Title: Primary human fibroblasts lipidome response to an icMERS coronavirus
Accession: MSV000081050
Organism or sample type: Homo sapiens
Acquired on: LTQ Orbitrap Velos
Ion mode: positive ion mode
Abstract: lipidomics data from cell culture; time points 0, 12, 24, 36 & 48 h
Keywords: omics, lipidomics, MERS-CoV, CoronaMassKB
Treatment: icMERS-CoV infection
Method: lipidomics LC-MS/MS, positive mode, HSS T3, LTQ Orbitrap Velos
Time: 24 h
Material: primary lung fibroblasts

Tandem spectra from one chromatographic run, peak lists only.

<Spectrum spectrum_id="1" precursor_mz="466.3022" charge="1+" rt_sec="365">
<mz_values>449.2730 448.3693 408.2707 419.3381 421.3307 420.4500 403.3835 393.3743 406.3212 434.4614 385.2426 392.2704 123.0485 351.2445 157.1135 295.3625 387.3892 390.3525 341.2942 365.4281 381.3304 293.2739 353.2345 264.9432 379.3530 279.2334 350.3945 447.3305</mz_values>
<intensity_values>100 43 29 24 20 10 10 5 4 4 4 4 4 4 4 3 3 2 2 2 2 2 2 2 2 2 2 2</intensity_values>
</Spectrum>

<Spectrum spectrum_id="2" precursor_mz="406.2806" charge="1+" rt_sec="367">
<mz_values>304.1656 322.1760 220.1074 388.2507 113.0596 211.1187 340.0821 277.1336 99.0560 204.9114</mz_values>
<intensity_values>100 82 20 11 10 7 6 6 6 6</intensity_values>
</Spectrum>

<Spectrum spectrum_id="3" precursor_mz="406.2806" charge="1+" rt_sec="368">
<mz_values>304.1709 388.3226 361.3561 389.2891 343.3131 305.1265 348.2908 374.3477 322.2551 276.2027 371.2928 332.3583 347.2833 183.1122 346.3698 359.8686 390.2645 397.9998 125.0546 135.1541 97.0391 140.0878 307.3478 111.1209 342.3531 141.0412 323.0495 261.2069</mz_values>
<intensity_values>100 43 20 15 13 6 5 5 5 5 4 4 4 4 4 3 3 3 3 3 3 3 3 3 2 2 2 2</intensity_values>
</Spectrum>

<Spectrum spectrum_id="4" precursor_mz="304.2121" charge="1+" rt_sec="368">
<mz_values>113.0595 211.1324 135.8224 264.0594 244.0682 295.8545 101.9722 110.9504</mz_values>
<intensity_values>100 85 41 34 33 30 29 25</intensity_values>
</Spectrum>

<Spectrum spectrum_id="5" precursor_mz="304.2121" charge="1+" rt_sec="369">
<mz_values>286.2274 211.1040 287.1663 251.2206 269.1341 113.0032 125.0552 127.0196 237.1998 272.2184 184.8879 276.2027 169.1339 261.0957 220.0506 258.1793 110.9463 164.9984 123.1375 262.0260 244.0462 268.3124 141.0364 219.1793 263.0026 171.0208 248.0850 243.1761</mz_values>
<intensity_values>100 88 83 45 34 24 20 18 16 14 13 12 12 10 9 7 7 7 7 6 6 6 6 5 5 5 4 4</intensity_values>
</Spectrum>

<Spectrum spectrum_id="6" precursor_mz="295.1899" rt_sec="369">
<mz_values>295.1873 221.1172 239.1277 193.1221 277.2153 139.1117 123.0804 137.0960 175.1117 121.1010 203.1071 109.1009 101.0232 277.1789 179.1064 95.0852 119.0855 99.0436 149.1325 159.1170 249.1849 259.1688 149.0960 177.1275 97.0646 237.1472 135.1165 165.0555</mz_values>
<intensity_values>100 91 32 26 23 19 19 17 16 14 14 14 13 13 13 12 10 10 9 9 9 8 7 6 6 6 6 6</intensity_values>
</Spectrum>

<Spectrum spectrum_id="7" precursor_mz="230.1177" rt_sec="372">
<mz_values>213.1976 203.1216 202.1880 92.9364 170.1214 169.0903 156.1887 100.0474 120.0821 130.1174 97.1049 110.0942 199.7983 124.1273 149.1614</mz_values>
<intensity_values>100 16 12 7 7 6 5 5 4 4 3 3 3 3 2</intensity_values>
</Spectrum>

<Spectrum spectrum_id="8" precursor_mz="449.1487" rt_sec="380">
<mz_values>393.0746 404.2703 386.2391 362.2794 431.3810 391.3592 432.3086 284.1963 372.2967 344.3070 389.3169 283.0396 102.1421 331.1187 414.2327 417.3297 373.2583 264.2224 193.1157 403.2795 291.2845 329.1514 361.0978 444.1111 393.8751 405.3848 406.0899 364.3130</mz_values>
<intensity_values>100 51 50 41 31 30 23 19 18 17 10 9 8 8 7 7 7 6 6 5 5 5 4 4 4 4 4 4</intensity_values>
</Spectrum>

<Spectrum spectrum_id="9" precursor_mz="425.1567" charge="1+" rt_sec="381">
<mz_values>408.2681 390.2723 407.3229 365.2914 379.2851 380.3097 367.2935 351.3237 309.2148 290.1926 326.2683 293.2210 389.4071 273.1999 383.2216 305.2081 323.3640 251.2094 123.1059 221.0588 237.1957 181.0921 380.9962 295.1915 267.1876 279.2588 337.2491</mz_values>
<intensity_values>100 22 12 6 5 5 4 3 2 2 2 2 2 2 1 1 1 1 1 1 1 1 1 1 1 1 1</intensity_values>
</Spectrum>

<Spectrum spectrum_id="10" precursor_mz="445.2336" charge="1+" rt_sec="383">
<mz_values>429.2766 329.2288 428.5121 427.1554 357.2660 371.3764 385.3988 239.2770 434.0714 387.2528 255.2010 341.1624 403.2260 241.1567 197.1376 269.2886 181.0959 400.3906 313.3668 272.2345 409.2748 399.1723 382.3191 333.2815 275.1226 353.1319 308.2816 322.2522</mz_values>
<intensity_values>100 18 14 14 13 12 10 9 8 8 8 7 7 5 5 5 5 4 4 4 4 4 4 4 4 3 3 3</intensity_values>
</Spectrum>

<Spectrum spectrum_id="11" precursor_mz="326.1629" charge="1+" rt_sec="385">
<mz_values>308.2320 243.1318 309.2914 281.2081 268.2584 251.0390 298.3136 252.2195 267.3089 266.2448 262.1829 242.2742 280.2294 196.1864 171.1956 284.7092 294.3166 292.3302 278.2813 311.3102 182.0967 248.1164 90.1017 207.0994 205.1006 240.9974 170.2189 244.2213</mz_values>
<intensity_values>100 73 60 57 23 21 14 12 11 11 11 10 9 8 8 8 7 7 7 7 6 6 6 6 6 6 6 5</intensity_values>
</Spectrum>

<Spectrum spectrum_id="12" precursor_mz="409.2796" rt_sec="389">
<mz_values>392.2876 293.1870 292.1694 391.4622 333.3285 364.3524 361.3089 336.2758 362.3024 332.3318 353.2728 351.3011</mz_values>
<intensity_values>100 19 9 7 7 6 4 2 1 1 1 1</intensity_values>
</Spectrum>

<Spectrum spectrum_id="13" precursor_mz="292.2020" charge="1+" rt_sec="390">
<mz_values>274.3321 275.2256 209.1730 260.2166 250.3013 217.2259 179.1128 233.0681 173.2055 264.2615 234.2966 257.2805 246.0516 218.1071 231.2344 131.1407 210.0147 219.1808 276.3322 99.9427 123.0179 247.2656 158.1117 160.0825 220.0331 240.1180 86.0009 189.2036</mz_values>
<intensity_values>100 88 76 19 17 17 12 12 12 10 9 9 9 8 7 7 6 5 5 5 5 4 4 4 4 3 3 3</intensity_values>
</Spectrum>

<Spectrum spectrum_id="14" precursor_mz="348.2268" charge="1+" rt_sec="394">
<mz_values>330.1620 331.2233 292.2148 265.2467 303.2471 320.2379 274.2023 316.3761 340.3799 302.3153 304.2547 264.2277 195.1880 214.0579 293.1882 246.1978 209.0467 169.0897 306.1827 266.1265 107.9445 211.1076 288.1112 285.1816 305.2522 244.1903 312.2406 296.9606</mz_values>
<intensity_values>100 22 18 16 16 14 13 11 10 10 10 9 9 9 7 7 6 5 5 5 5 4 4 4 4 4 3 3</intensity_values>
</Spectrum>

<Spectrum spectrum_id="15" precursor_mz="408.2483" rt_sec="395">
<mz_values>292.2145 332.2399 360.2819 361.2755 363.3245 362.2779 391.2109 390.3078 374.2672 345.2118 373.2414</mz_values>
<intensity_values>100 26 12 7 6 5 4 3 2 1 1</intensity_values>
</Spectrum>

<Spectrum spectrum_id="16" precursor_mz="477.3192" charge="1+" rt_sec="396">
<mz_values>432.3082 414.4025 375.2674 419.3887 460.3108 459.2909 445.3044 417.3000 330.2601 390.4018 372.0800 468.7425 420.4482 365.4014 435.2508 362.2167 441.3557 433.2158 396.3567 403.3775 351.2298 389.2987 373.1925 217.1305 347.3226 220.9319 215.1586 421.2977</mz_values>
<intensity_values>100 31 27 26 18 10 10 8 8 6 6 5 5 5 4 4 4 4 3 3 3 3 3 3 3 3 3 3</intensity_values>
</Spectrum>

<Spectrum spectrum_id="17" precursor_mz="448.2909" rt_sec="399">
<mz_values>283.1357 403.3050 430.4776 290.1001 385.3541 402.4480 431.3312 289.1738 432.2722 387.3085 439.8531 292.3208 390.3900 392.2679 372.3775 367.2773 157.1362 181.0948 357.0931 261.3032 388.2359 308.2933 307.2772 386.0776 251.2238 155.1346 360.2701 195.1019</mz_values>
<intensity_values>100 91 30 23 18 15 12 12 11 10 10 6 6 6 5 5 5 5 4 4 4 4 4 4 4 4 4 3</intensity_values>
</Spectrum>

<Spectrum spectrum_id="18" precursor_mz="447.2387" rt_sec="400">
<mz_values>289.1045 181.0236 402.2386 128.9537 105.0697 400.1920 296.9124 126.9539 274.1310 100.1391 100.0740 307.0380</mz_values>
<intensity_values>100 99 73 6 5 5 5 4 4 4 4 4</intensity_values>
</Spectrum>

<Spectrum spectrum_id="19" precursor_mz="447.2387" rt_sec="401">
<mz_values>289.1789 402.2960 431.1555 429.3692 388.2459 141.1155 360.2969 430.4316 387.3036 327.2108 181.1093 401.3656 307.1809 438.4868 384.3809 428.7498 85.1068 399.1261 363.1343 335.0868 405.3690 311.2279 359.3509 99.1359 403.1943 415.3099 366.3338 325.2975</mz_values>
<intensity_values>100 87 27 18 16 16 13 13 12 9 9 9 8 7 7 5 5 4 4 4 4 4 4 4 3 3 3 3</intensity_values>
</Spectrum>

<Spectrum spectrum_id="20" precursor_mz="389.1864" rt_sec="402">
<mz_values>105.0697 333.1921 106.0730 107.0762 389.1869 315.1808 255.1215</mz_values>
<intensity_values>100 64 56 13 5 3 2</intensity_values>
</Spectrum>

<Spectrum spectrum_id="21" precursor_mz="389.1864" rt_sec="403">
<mz_values>333.1649 104.9833 106.0123 283.1510 282.1672 371.2554 107.0466 126.9599 265.1226 127.9736 372.2857 235.1182 267.1803 281.1607 266.0739 329.3185 129.0982 288.1358 144.9602 97.0346 247.0701 234.1431 325.9288 246.2883 146.0450 98.0138 286.1641 103.0888</mz_values>
<intensity_values>100 74 35 24 21 19 15 12 11 9 8 8 7 7 6 6 6 4 4 4 3 3 3 3 3 2 2 2</intensity_values>
</Spectrum>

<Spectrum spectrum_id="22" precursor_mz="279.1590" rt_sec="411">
<mz_values>279.1570 261.1836</mz_values>
<intensity_values>100 18</intensity_values>
</Spectrum>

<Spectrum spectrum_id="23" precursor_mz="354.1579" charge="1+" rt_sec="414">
<mz_values>336.3950 337.3824 102.9963 309.2990 252.2315 175.2143 294.2631 280.1683 251.1184 298.3002 164.1339 270.1470 310.2733 267.3360 211.2180 123.1659 268.9946 326.2988 276.2524 272.1747 255.1962 203.2605 204.0038 301.3543 278.1626 322.2478 292.3506 201.8448</mz_values>
<intensity_values>100 81 76 36 36 31 26 18 16 12 10 10 9 9 8 8 8 7 7 7 6 6 5 5 5 5 5 4</intensity_values>
</Spectrum>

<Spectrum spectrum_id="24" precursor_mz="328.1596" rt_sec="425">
<mz_values>310.2445 311.2735 253.0817 251.0344 252.0604 265.2556 283.3367 268.2225 296.2697 245.1596 176.9339 269.2268 254.2560 155.1593 286.1987 226.1051 181.1905 270.2337 123.1647 241.9274 264.3250 219.0999 178.1672 163.0048 174.0781 293.3475 133.0719 272.1483</mz_values>
<intensity_values>100 78 43 43 42 37 32 31 29 26 19 16 13 12 12 11 11 10 10 10 10 9 9 8 8 8 7 7</intensity_values>
</Spectrum>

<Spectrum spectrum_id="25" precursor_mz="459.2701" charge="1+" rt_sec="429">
<mz_values>403.3058 441.4047 442.2464 401.3183 327.2286 385.2811 375.0066 450.2250 371.2889 357.1945 399.2365 415.3545 253.1182 297.2525 369.6627 306.8061 177.1171 358.2953 396.2824 374.1675 197.2076 255.1744 381.1932 271.0804 372.1178 325.3341 416.1225 324.3464</mz_values>
<intensity_values>100 49 19 18 11 11 10 8 8 8 8 7 7 6 6 6 6 6 5 5 5 5 5 5 5 5 5 5</intensity_values>
</Spectrum>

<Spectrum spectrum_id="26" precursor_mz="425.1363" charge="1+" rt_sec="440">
<mz_values>379.2683 378.2650 380.2721 119.0492 239.1022 305.0965 289.1062 128.9538 222.0764 123.0417 278.1951 351.2333 124.9921 235.1292 205.0623 232.0828 208.9285 386.8742 233.9291 125.8991 122.8554</mz_values>
<intensity_values>100 30 23 10 10 7 6 6 6 5 5 5 5 5 4 4 4 4 4 4 3</intensity_values>
</Spectrum>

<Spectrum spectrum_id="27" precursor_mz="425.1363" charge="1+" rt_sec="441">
<mz_values>379.2640 407.3567 378.3923 408.3006 380.2560 323.2116 365.2538 367.3572 324.2593 267.2091 381.1957 416.8433 277.2126 337.2606 251.1226 279.2531 409.2880 197.1698 295.2210 278.2708 393.2144 406.4450 137.0023 309.2366 291.1779 389.2787 210.1986 185.0942</mz_values>
<intensity_values>100 29 23 19 17 14 13 11 10 7 7 6 6 6 5 5 5 5 5 5 4 4 4 4 4 3 3 3</intensity_values>
</Spectrum>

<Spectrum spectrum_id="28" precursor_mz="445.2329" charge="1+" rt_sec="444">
<mz_values>429.2612 427.3025 371.3385 436.9650 385.1423 428.4641 377.4136 276.2542 311.2805 343.2484 387.3944 382.3018 333.2272 306.9897 416.3790 293.3522 411.6692 373.4073 418.9702 376.3220 397.1926 353.2135 379.4295 423.8369 408.8453 129.0233 329.2668 369.1690</mz_values>
<intensity_values>100 40 17 15 13 13 13 11 10 8 7 6 6 6 6 6 5 5 5 5 4 4 4 4 4 4 3 3</intensity_values>
</Spectrum>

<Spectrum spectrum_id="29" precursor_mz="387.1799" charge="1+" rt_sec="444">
<mz_values>105.0252 281.0789 263.0529 126.9252 265.0844 118.9752 233.0735 144.9601 245.0619 369.2097 97.0499 203.0568 109.0509 137.0551 223.1029 215.1087 103.0448 187.1756</mz_values>
<intensity_values>100 51 16 16 11 7 6 4 4 4 4 3 2 2 2 1 1 1</intensity_values>
</Spectrum>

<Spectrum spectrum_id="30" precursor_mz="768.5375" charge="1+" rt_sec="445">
<mz_values>393.3826 750.4139 751.5167 376.3906 503.2157 715.3940 450.2155 515.3293 725.3283 575.6767 670.6656 723.8441 419.4732 733.5741 465.2705 706.1804 648.1316 563.5135 317.3957 202.9676 696.3563 740.4740 654.2786 481.2349 711.8502 683.3269 323.3508 602.5023</mz_values>
<intensity_values>100 58 50 47 24 16 13 12 12 12 12 11 10 10 10 9 9 8 8 7 7 6 6 6 5 5 5 5</intensity_values>
</Spectrum>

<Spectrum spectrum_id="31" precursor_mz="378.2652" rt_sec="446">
<mz_values>294.4142 359.4825 303.3884 293.3967 302.4146 210.3489 295.3248</mz_values>
<intensity_values>100 78 60 42 14 9 5</intensity_values>
</Spectrum>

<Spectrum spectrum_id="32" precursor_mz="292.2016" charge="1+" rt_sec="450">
<mz_values>209.0764 210.1628 275.2528 274.2058 218.1982 191.1820 164.0755 192.0751 126.0003 236.1694 247.1827 150.0677 210.9614 194.0871 190.1603 206.1598 178.1180 276.0287</mz_values>
<intensity_values>100 53 43 31 15 6 5 5 4 4 3 2 2 2 2 1 1 1</intensity_values>
</Spectrum>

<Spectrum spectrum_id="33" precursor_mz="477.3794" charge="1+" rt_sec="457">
<mz_values>102.0697 376.3425 377.3303 378.3522 459.3271</mz_values>
<intensity_values>100 17 12 3 1</intensity_values>
</Spectrum>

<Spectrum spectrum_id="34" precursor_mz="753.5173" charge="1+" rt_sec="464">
<mz_values>377.2623 376.2595 378.2650 363.3253 213.0751 110.1468 267.8517 244.1526 107.9315 278.2533</mz_values>
<intensity_values>100 59 50 3 2 2 2 2 2 2</intensity_values>
</Spectrum>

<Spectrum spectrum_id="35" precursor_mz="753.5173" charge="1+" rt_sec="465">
<mz_values>377.2684 378.2695 376.2971</mz_values>
<intensity_values>100 59 59</intensity_values>
</Spectrum>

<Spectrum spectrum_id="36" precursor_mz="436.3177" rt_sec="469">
<mz_values>377.3469 376.3085 378.3384 418.1782 419.3336 391.4085 323.0268 325.0378 328.3399 336.2548 428.2303 390.4542 351.2965 373.2744 341.2313 362.2804 404.3485 335.2764 204.2228 326.9424 211.1513 202.8506 123.0333 405.8026 322.2680 323.9919 292.2820 379.9260</mz_values>
<intensity_values>100 21 19 12 8 7 5 3 3 2 2 2 2 2 2 2 2 1 1 1 1 1 1 1 1 1 1 1</intensity_values>
</Spectrum>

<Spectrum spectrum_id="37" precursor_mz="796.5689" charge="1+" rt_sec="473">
<mz_values>779.3271 780.3522 753.2029 710.5292 398.4467 588.3095 771.3892 662.6016 544.4095 297.1948 672.3548 735.9742 252.0761 770.0164 739.2154 756.2943 740.1015 600.1852 400.4172 525.6024 762.1891 405.3134 316.3440 775.8399 737.4271 760.3622 382.2753 738.3758</mz_values>
<intensity_values>100 89 85 72 72 64 63 55 48 45 39 38 35 34 34 33 32 32 31 31 31 30 29 28 28 26 25 25</intensity_values>
</Spectrum>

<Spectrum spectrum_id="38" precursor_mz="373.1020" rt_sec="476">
<mz_values>355.2327 313.1411 341.3956 239.2159 327.3205 241.0757 257.1958 357.2345 330.2255 223.1802 167.0936 205.1881 225.2551 273.1090 213.0986 271.1886 197.2089 299.2374 315.3183 317.1880 356.4302 139.0735 295.1360 183.2161 337.3645 146.8326 179.2043 331.2448</mz_values>
<intensity_values>100 71 17 14 13 13 13 11 11 11 11 10 10 10 10 10 10 8 8 8 8 7 7 6 6 6 6 6</intensity_values>
</Spectrum>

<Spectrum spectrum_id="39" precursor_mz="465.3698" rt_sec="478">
<mz_values>378.3339 376.3115 377.3341 447.3214 420.3868 448.3807 402.3999 375.3054 388.3625 457.2455 380.2764 250.2443 379.1328 405.2365 381.3098 305.2987 445.0453 419.7809 335.2571 421.3682 353.6714 307.2714 348.3102 149.9897 132.9784 429.2487 403.4383 364.2384</mz_values>
<intensity_values>100 58 50 44 25 23 13 11 10 8 8 7 6 6 6 5 5 5 5 5 5 5 4 4 4 4 4 4</intensity_values>
</Spectrum>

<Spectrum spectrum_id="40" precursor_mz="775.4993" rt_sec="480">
<mz_values>399.2448 398.2412 400.2475</mz_values>
<intensity_values>100 60 58</intensity_values>
</Spectrum>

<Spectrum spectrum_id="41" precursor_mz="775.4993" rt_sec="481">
<mz_values>399.3070 400.2942 398.3062</mz_values>
<intensity_values>100 60 60</intensity_values>
</Spectrum>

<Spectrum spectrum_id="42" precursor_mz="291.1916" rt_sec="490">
<mz_values>209.1179 273.1838 274.2393 149.0939 231.1089 189.1226 245.2831 249.2266 263.2202 255.2723 218.2409 125.0401 151.1518 213.2360 247.2262 226.9114 163.2034 191.1854 205.2458 136.9315 193.1284 177.1963 275.1768 203.2204 133.0312 126.0329 169.0874 261.7975</mz_values>
<intensity_values>100 59 41 17 16 11 9 9 9 8 8 6 6 5 5 4 4 3 3 3 3 3 3 3 3 2 2 2</intensity_values>
</Spectrum>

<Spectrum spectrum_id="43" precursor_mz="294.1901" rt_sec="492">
<mz_values>210.0644 209.1544 276.1952 275.1432 211.0892 277.2145 219.1285 238.1990 234.2295 247.2328 192.1344 220.1264 270.9823 124.0883 252.0340 127.0996 170.1411</mz_values>
<intensity_values>100 97 39 28 19 17 7 6 6 5 4 4 3 3 3 2 2</intensity_values>
</Spectrum>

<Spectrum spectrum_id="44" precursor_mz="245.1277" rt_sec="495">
<mz_values>227.2334 217.2488 187.1448 149.0853 203.2264 189.2035 201.1647 123.1195 175.1254 161.1881 173.1104 201.8705 135.1686 151.1615 159.0657 185.1928 109.0741 199.1619 58.9534 113.0804 122.1627 116.0216 228.0047</mz_values>
<intensity_values>100 75 66 57 48 46 20 19 12 11 9 8 8 6 5 5 4 4 4 3 2 2 2</intensity_values>
</Spectrum>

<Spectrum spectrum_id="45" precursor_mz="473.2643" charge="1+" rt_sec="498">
<mz_values>456.2540 415.3596 455.1670 371.3100 399.0213 413.2133 417.2867 289.1939 385.2005 388.2852 441.4650 370.3605 410.3404 396.9494 267.1387 429.0963 202.1261 428.4908 305.0625 395.4489 432.2449 430.2228 297.1581 443.3763 393.1420 381.0633 239.1090 285.0399</mz_values>
<intensity_values>100 99 87 74 49 49 48 33 32 30 30 25 23 22 20 19 19 19 17 16 16 15 15 15 15 15 14 14</intensity_values>
</Spectrum>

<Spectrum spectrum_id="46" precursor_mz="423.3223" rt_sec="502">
<mz_values>378.2652 377.2627 423.3215</mz_values>
<intensity_values>100 18 13</intensity_values>
</Spectrum>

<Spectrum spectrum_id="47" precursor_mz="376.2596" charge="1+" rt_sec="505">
<mz_values>376.2604 293.1748 358.2809 302.2051 209.1446 275.2501 359.3326</mz_values>
<intensity_values>100 15 11 6 1 1 1</intensity_values>
</Spectrum>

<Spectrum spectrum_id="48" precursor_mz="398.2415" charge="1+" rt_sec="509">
<mz_values>380.3073 381.3366 335.3720 353.2300 352.2836 366.2979 313.2603 354.1907 317.1181 338.0179 340.3413 296.2743 283.2010 197.1380 213.1028 341.2180 295.2999 280.3349 199.2424 339.1103 323.3539 342.2862 321.8356 194.1900 303.1882 240.1660 119.1413 168.1140</mz_values>
<intensity_values>100 43 28 19 14 8 8 7 6 5 5 5 5 4 4 4 4 4 4 3 3 3 3 3 3 3 3 3</intensity_values>
</Spectrum>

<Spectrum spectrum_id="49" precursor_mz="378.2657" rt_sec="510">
<mz_values>360.2443 295.2223 361.3259 294.1950 318.0703 293.1904 304.2450 336.2567 369.8636 334.3435 342.3443 276.3382 322.3146 315.2340 333.3757 343.4203 335.0605 220.0511 281.2632 314.0298 125.1509 264.3265 353.0389 99.0186 111.9519 153.0303 122.1157 208.1254</mz_values>
<intensity_values>100 40 27 19 17 17 15 13 9 8 8 8 8 7 7 7 6 6 5 5 5 5 5 5 5 4 4 4</intensity_values>
</Spectrum>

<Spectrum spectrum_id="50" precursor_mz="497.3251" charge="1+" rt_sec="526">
<mz_values>410.2520 479.2664 480.3083 437.3825 439.3258 488.2790 441.3141 423.3765 412.1699 452.7652 489.1173 453.3830 283.1791 377.3174 181.1785 253.2834 309.3235 223.0655 363.1917 199.0744 213.0197 251.1432 158.0511 349.2924 468.2496 270.2531 391.1378 221.1731</mz_values>
<intensity_values>100 43 38 27 26 20 19 19 14 12 12 10 9 9 9 8 8 8 7 7 7 6 6 6 6 6 5 5</intensity_values>
</Spectrum>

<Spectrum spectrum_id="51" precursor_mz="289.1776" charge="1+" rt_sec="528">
<mz_values>271.2282 106.0858 229.2542 149.0757 233.2643 167.1323 261.2485 272.1221 227.2365 245.2658 253.2899 175.1701 107.0882 243.1824 201.1739 125.1292 231.2018 247.2077 109.0815 244.2136 207.2023 235.2586 199.1821 257.2650 151.1602 187.1798 219.1978 190.0977</mz_values>
<intensity_values>100 48 20 20 18 16 15 15 12 12 11 9 9 8 7 6 6 6 5 5 5 5 5 4 4 4 4 3</intensity_values>
</Spectrum>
